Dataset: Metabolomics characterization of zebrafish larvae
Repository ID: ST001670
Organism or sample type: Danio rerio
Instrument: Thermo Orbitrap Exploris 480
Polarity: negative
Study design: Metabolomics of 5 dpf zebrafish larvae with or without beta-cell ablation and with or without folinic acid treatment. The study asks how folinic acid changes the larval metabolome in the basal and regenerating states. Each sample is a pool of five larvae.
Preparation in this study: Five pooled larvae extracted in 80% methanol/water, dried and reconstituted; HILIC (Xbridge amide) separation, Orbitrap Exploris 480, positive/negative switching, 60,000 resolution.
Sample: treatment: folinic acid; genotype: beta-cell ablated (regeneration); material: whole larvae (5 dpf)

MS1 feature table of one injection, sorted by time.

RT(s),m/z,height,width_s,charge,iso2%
69,180.860,6.6e4,23,-,-
70,337.796,4.4e5,38,-,-
70,171.832,2.5e5,28,-,-
70,186.031,2.1e5,43,-,-
70,93.009,1.4e5,3,-,-
70,379.843,1.0e5,39,-,-
70,238.913,8.0e4,39,-,-
70,188.952,7.8e4,35,-,-
70,304.034,6.0e4,40,-,-
70,85.004,4.8e5,3,-,-
70,120.032,2.0e5,20,-,-
71,88.004,2.9e5,4,-,-
71,233.155,1.0e5,41,-,-
71,101.024,8.3e4,41,-,-
72,104.025,1.5e5,4,-,-
72,130.957,1.1e5,40,-,-
72,99.023,7.6e4,23,-,-
73,95.025,1.9e5,7,-,-
75,118.918,1.0e5,10,-,-
76,102.010,1.8e5,3,-,-
78,102.010,1.3e5,3,-,-
80,153.992,2.1e5,79,1,-
81,88.004,4.1e5,10,-,-
81,104.025,3.6e5,18,-,-
81,102.010,1.6e5,3,-,-
81,118.927,6.2e4,5,-,-
83,112.986,4.3e5,10,-,-
83,95.025,2.5e5,10,-,-
84,248.060,6.4e4,35,-,-
84,102.010,1.6e5,10,-,-
84,118.927,6.0e4,5,-,-
85,175.001,7.8e4,38,-,-
86,117.929,2.4e5,11,-,-
87,79.030,5.3e5,29,1,-
87,236.953,2.4e5,40,-,-
87,182.989,2.9e5,66,-,-
87,120.032,1.6e5,5,-,-
88,88.004,4.3e5,10,-,-
88,103.015,6.8e4,11,-,-
90,109.986,1.4e5,22,-,-
91,174.982,9.7e4,40,-,-
91,118.927,7.1e4,12,-,-
92,118.918,8.1e4,19,-,-
92,100.934,2.2e5,12,-,-
98,173.004,1.8e5,37,-,-
98,279.039,6.5e4,38,-,-
98,210.932,7.1e4,29,-,-
100,202.965,1.2e5,39,-,-
101,208.935,1.9e5,29,-,-
101,187.024,1.2e5,40,-,-
101,241.031,1.1e5,38,-,-
101,284.522,9.7e4,5,2,-
101,160.999,9.2e4,37,-,-
101,244.985,7.8e4,40,-,-
101,162.982,6.2e4,40,-,-
102,145.973,1.6e5,4,-,-
102,830.611,9.2e4,36,-,-
103,171.027,1.7e5,40,-,-
103,666.086,1.1e5,40,-,-
104,744.555,6.4e4,34,-,-
105,102.020,9.4e4,37,-,-
105,137.986,6.7e4,37,-,-
106,298.943,2.1e5,9,-,-
106,332.174,1.4e5,6,2,-
106,140.986,5.0e5,35,-,-
106,104.025,4.2e5,53,-,-
106,95.025,3.0e5,32,-,-
106,251.969,1.2e5,4,-,-
106,94.005,1.0e5,23,-,-
106,118.015,9.1e4,4,-,-
106,301.628,9.0e4,4,-,-
107,426.055,3.4e5,5,-,-
107,204.086,1.8e5,31,-,-
107,109.986,1.7e5,17,-,-
107,124.002,1.7e5,31,-,-
107,453.066,1.4e5,4,-,-
107,79.957,1.1e5,6,-,-
107,110.000,8.9e4,20,-,-
108,440.070,5.8e5,5,1,-
108,463.050,3.3e5,5,-,-
108,210.064,2.8e5,7,-,-
108,337.076,2.5e5,6,-,-
108,276.960,1.9e5,4,-,-
108,148.953,1.2e5,4,-,-
108,203.057,5.4e5,6,-,-
108,98.949,2.7e5,4,-,-
110,525.325,4.8e5,4,1,-
110,337.205,4.6e5,4,-,-
110,215.038,3.1e5,4,-,-
110,301.112,2.9e5,8,-,-
110,279.164,2.7e5,8,-,-
110,379.156,2.7e5,4,-,-
110,379.060,2.3e5,4,-,-
110,245.049,2.1e5,4,-,-
110,243.567,1.6e5,8,-,-
110,103.015,9.8e4,13,-,-
111,249.077,6.3e5,6,-,-
111,316.040,5.9e5,5,-,-
111,196.049,5.6e5,8,-,-
111,651.376,5.5e5,3,1,-
111,189.041,5.2e5,6,-,-
111,279.127,4.8e5,6,-,-
111,609.329,4.6e5,4,-,-
111,255.088,3.7e5,6,-,-
111,183.013,3.4e5,4,-,-
111,397.226,3.1e5,5,-,-
111,321.211,2.7e5,5,-,-
111,393.172,2.6e5,5,-,-
111,381.232,2.6e5,3,-,-
111,266.588,2.5e5,6,-,-
111,353.179,2.4e5,4,-,-
111,255.590,2.3e5,5,-,-
111,481.299,2.3e5,4,-,-
111,77.793,2.3e5,4,-,-
111,179.883,2.3e5,5,-,-
111,829.608,2.0e5,46,-,-
111,353.215,1.8e5,6,-,-
111,81.297,1.8e5,3,-,-
111,315.137,1.7e5,4,-,-
111,243.008,1.4e5,4,-,-
111,411.094,1.3e5,4,-,-
111,188.002,1.2e5,4,-,-
111,74.289,1.1e5,3,-,-
112,283.110,5.9e5,5,1,-
112,209.085,3.1e5,4,-,-
112,483.152,2.8e5,5,-,-
112,102.010,2.5e5,36,-,-
112,425.109,1.8e5,4,-,-
112,397.078,1.0e5,4,-,-
113,88.004,6.1e5,15,-,-
113,269.122,3.5e5,5,-,-
113,307.040,2.6e5,5,-,-
113,305.024,1.8e5,6,-,-
113,495.279,1.5e5,6,-,-
113,511.338,6.7e5,8,-,-
113,355.195,5.9e5,4,1,-
113,227.997,5.5e5,5,-,-
113,281.143,5.1e5,6,-,-
113,307.159,3.8e5,6,-,-
113,172.991,2.8e5,4,-,-
113,295.137,2.5e5,5,-,-
113,283.101,2.4e5,4,-,-
113,269.085,1.5e5,5,-,-
113,242.070,1.5e5,5,-,-
113,469.136,1.3e5,3,-,-
113,281.123,1.1e5,4,-,-
113,158.893,7.1e4,10,-,-
114,247.072,2.5e5,6,-,-
114,203.002,1.7e5,5,-,-
114,255.106,1.6e5,4,-,-
114,124.002,1.5e5,14,-,-
114,112.052,9.2e4,42,-,-
114,150.042,8.6e4,4,-,-
114,738.376,8.5e4,3,-,-
115,234.064,6.1e5,8,2,-
115,236.096,4.4e5,6,-,-
115,410.237,3.2e5,6,-,-
115,277.181,1.2e5,4,-,-
115,311.096,1.1e5,10,-,-
115,842.530,1.1e5,5,-,-
115,227.057,1.0e5,6,-,-
115,510.309,9.7e4,6,-,-
115,511.274,3.4e5,9,-,-
115,374.237,3.2e5,6,1,-
115,499.310,3.1e5,6,1,-
115,416.284,2.7e5,5,-,-
115,211.054,2.0e5,6,-,-
115,436.252,1.8e5,6,-,-
115,378.174,1.7e5,5,-,-
115,406.206,1.3e5,7,-,-
115,404.284,1.2e5,4,-,-
115,428.963,1.1e5,3,-,-
115,432.221,1.0e5,7,-,-
115,240.064,9.7e4,4,-,-
115,155.906,9.1e4,3,-,-
115,830.611,8.4e4,15,-,-
116,524.305,2.1e5,5,-,-
116,512.332,1.8e5,8,-,-
116,321.220,1.4e5,3,-,-
116,147.019,1.1e5,9,-,-
116,394.206,1.0e5,6,-,-
116,339.127,9.9e4,6,-,-
116,793.529,9.9e4,4,-,-
117,390.269,5.4e5,8,1,-
117,382.206,4.8e5,6,1,-
117,180.879,3.9e5,8,-,-
117,380.190,3.9e5,6,1,-
117,384.222,3.0e5,4,-,-
117,213.964,3.0e5,5,-,-
117,120.032,2.9e5,6,-,-
117,394.169,1.8e5,8,-,-
117,241.054,1.6e5,6,-,-
117,220.049,1.4e5,8,-,-
117,266.024,1.4e5,6,-,-
117,514.292,1.2e5,12,-,-
117,351.220,1.1e5,7,-,-
117,396.185,1.0e5,12,-,-
117,94.005,9.2e4,11,-,-
117,297.080,9.2e4,6,-,-
117,411.241,7.9e4,6,-,-
117,91.004,7.8e4,15,-,-
117,112.988,6.1e4,3,-,-
117,253.112,5.6e5,6,1,-
117,352.136,5.6e5,6,1,41
117,323.150,4.6e5,6,1,-
117,352.158,3.6e5,6,-,-
117,323.187,2.0e5,5,-,-
117,392.154,1.7e5,6,-,-
117,158.901,1.4e5,6,-,-
117,418.263,1.4e5,7,-,-
117,666.086,1.3e5,110,-,-
117,288.018,9.0e4,4,-,-
117,338.143,8.5e4,6,-,-
118,269.131,4.1e5,5,-,-
118,434.294,3.1e5,6,-,-
118,146.908,2.5e5,15,-,-
118,369.174,2.2e5,6,-,-
118,366.138,1.6e5,6,-,-
118,420.279,1.2e5,7,-,-
118,529.320,1.0e5,3,-,-
118,370.206,8.9e4,6,-,-
119,227.038,2.2e5,6,-,-
119,213.041,1.8e5,8,-,-
119,458.222,1.5e5,3,-,-
119,281.575,1.2e5,5,-,-
119,284.268,9.1e4,8,-,-
119,283.065,8.3e4,6,-,-
119,164.896,7.1e4,5,-,-
120,349.061,4.6e5,6,1,-
120,326.143,4.5e5,5,1,-
120,340.122,3.7e5,6,1,-
120,450.232,3.4e5,6,1,-
120,316.159,2.7e5,8,-,-
120,452.248,2.0e5,6,-,-
120,350.175,1.8e5,4,2,-
120,239.096,1.1e5,6,-,-
120,432.279,1.1e5,7,-,-
120,179.038,8.7e4,8,-,-
120,346.112,8.7e4,6,-,-
120,424.216,6.1e5,6,1,-
120,454.227,5.5e5,5,1,-
120,513.289,4.1e5,8,-,-
120,769.529,2.9e5,9,1,25
120,404.248,2.7e5,9,-,-
120,257.176,2.6e5,5,-,-
120,390.232,2.5e5,12,-,-
120,490.297,2.5e5,5,1,-
120,428.248,2.1e5,8,-,-
120,426.232,1.9e5,7,-,-
120,211.134,1.5e5,6,-,-
120,795.545,1.5e5,11,-,-
120,402.232,1.1e5,7,-,-
120,371.189,1.0e5,4,-,-
120,272.231,6.9e4,6,-,-
121,302.143,6.8e5,8,1,-
121,314.107,4.6e5,6,1,-
121,249.032,3.2e5,4,-,-
121,406.263,3.0e5,8,1,-
121,188.986,2.5e5,6,-,-
121,247.810,2.2e5,6,-,-
121,398.201,2.1e5,6,-,-
121,378.102,1.5e5,6,-,-
121,360.127,1.3e5,5,-,-
121,342.137,1.2e5,6,-,-
121,444.313,9.8e4,8,-,-
121,422.201,9.3e4,8,-,-
121,443.643,8.0e4,3,-,-
121,172.958,7.3e4,15,-,-
121,290.957,5.9e4,3,-,-
122,316.123,5.7e5,8,1,-
122,392.248,4.0e5,7,1,-
122,318.737,3.2e5,12,-,-
122,227.830,2.2e5,8,-,-
122,277.145,1.5e5,6,-,-
122,249.808,1.3e5,6,-,-
122,427.032,1.3e5,7,-,-
122,224.836,1.3e5,4,-,-
122,255.124,1.2e5,7,-,-
122,590.388,8.7e4,7,-,-
122,442.296,8.4e4,4,-,-
122,255.087,6.6e5,8,1,-
122,300.127,5.8e5,7,-,-
122,426.196,2.7e5,6,-,-
122,269.049,2.6e5,7,-,-
122,295.122,2.3e5,5,-,-
122,358.178,1.5e5,6,-,-
122,796.547,9.5e4,7,-,-
122,214.010,9.4e4,6,-,-
122,339.145,9.3e4,12,-,-
122,161.894,8.9e4,16,-,-
122,266.009,6.3e4,6,-,-
122,215.838,6.2e4,7,-,-
123,376.065,2.7e5,8,-,-
123,295.807,9.0e4,3,-,-
123,129.056,6.0e4,15,-,-
124,376.566,5.3e5,6,-,-
124,88.004,4.7e5,7,-,-
124,288.128,4.3e5,6,-,-
124,230.013,3.4e5,5,-,-
124,325.166,3.0e5,6,1,-
124,312.091,2.5e5,5,-,-
124,206.033,2.2e5,6,-,-
124,375.563,1.8e5,3,-,-
124,103.015,1.1e5,31,-,-
124,292.139,9.4e4,6,-,-
124,160.038,8.1e4,22,-,-
124,214.026,8.0e4,5,-,-
124,297.137,8.0e4,12,-,-
124,412.180,7.4e4,3,-,-
124,392.084,6.3e4,3,-,-
124,171.103,6.2e4,7,-,-
124,376.216,4.4e5,10,1,-
124,468.242,3.2e5,9,1,-
124,374.201,3.1e5,8,1,-
124,126.031,2.6e5,4,-,-
124,159.894,1.0e5,30,-,-
124,102.020,9.8e4,13,-,-
124,500.105,7.3e4,6,-,-
124,448.274,6.9e4,5,-,-
124,181.992,6.6e4,4,-,-
124,413.074,6.2e4,3,-,-
124,311.151,5.9e4,8,-,-
125,346.169,6.8e5,10,-,-
125,302.107,5.6e5,5,1,-
125,372.185,5.0e5,7,1,-
125,442.227,4.2e5,8,1,-
125,273.186,4.1e5,4,1,-
125,271.101,3.0e5,4,-,-
125,362.090,2.8e5,6,-,-
125,416.175,2.0e5,6,-,-
125,314.939,1.9e5,4,-,-
125,498.006,1.8e5,3,-,-
125,349.939,1.7e5,5,-,-
125,298.112,1.5e5,9,-,-
125,230.578,1.4e5,5,-,-
125,299.186,1.1e5,3,-,-
125,240.871,1.0e5,18,-,-
125,283.155,9.1e4,13,-,-
125,797.559,9.1e4,10,-,-
125,318.001,8.8e4,5,-,-
125,229.145,8.2e4,3,-,-
125,216.011,7.5e4,5,-,-
125,324.128,7.5e4,7,-,-
125,346.911,7.0e4,5,-,-
125,744.553,5.9e4,5,-,-
126,272.096,5.3e5,5,1,-
126,255.033,5.2e5,6,-,-
126,370.169,4.9e5,6,1,-
126,343.086,4.5e5,6,1,-
126,474.217,4.1e5,6,1,-
126,362.201,3.1e5,11,1,-
126,446.258,1.4e5,6,-,-
126,284.096,1.3e5,3,-,-
126,288.055,9.2e4,6,-,-
126,110.000,8.2e4,9,-,-
126,231.549,6.6e5,8,2,-
126,195.139,3.4e5,6,-,-
126,361.588,1.6e5,7,-,-
126,395.220,8.3e4,4,-,-
126,162.023,7.4e4,10,-,-
127,137.024,4.4e5,6,-,-
127,233.155,4.1e5,6,1,-
127,449.150,2.3e5,6,-,-
127,326.122,1.6e5,6,-,-
127,362.106,1.6e5,6,-,-
127,466.227,1.3e5,7,-,-
127,791.485,1.1e5,6,-,-
127,464.105,1.1e5,5,-,-
127,470.222,1.0e5,4,-,-
127,430.190,8.4e4,7,-,-
127,305.125,7.7e4,6,-,-
127,241.087,7.1e4,3,-,-
127,465.268,7.0e4,5,-,-
127,518.243,5.9e4,6,-,-
128,224.541,3.7e5,7,-,-
128,332.154,2.0e5,8,-,-
128,236.078,2.0e5,6,-,-
128,423.221,1.8e5,6,-,-
128,360.185,1.6e5,8,-,-
128,236.060,1.5e5,6,-,-
128,296.120,7.6e4,6,-,-
128,257.212,7.5e4,14,-,-
128,329.070,6.8e4,3,-,-
129,527.268,3.2e5,6,1,-
129,159.066,1.8e5,6,-,-
129,270.081,1.4e5,4,-,-
129,251.093,1.4e5,6,-,-
129,347.173,1.3e5,8,-,-
129,260.096,1.2e5,10,-,-
129,224.804,1.1e5,12,-,-
129,243.197,9.9e4,12,-,-
129,362.164,9.1e4,3,-,-
129,115.077,8.3e4,3,-,-
129,226.801,8.2e4,10,-,-
129,150.042,8.2e4,10,-,-
129,303.233,5.5e5,8,1,-
129,296.096,3.0e5,5,-,-
129,256.029,2.9e5,6,-,-
129,346.133,2.1e5,9,-,-
129,223.134,1.7e5,10,-,-
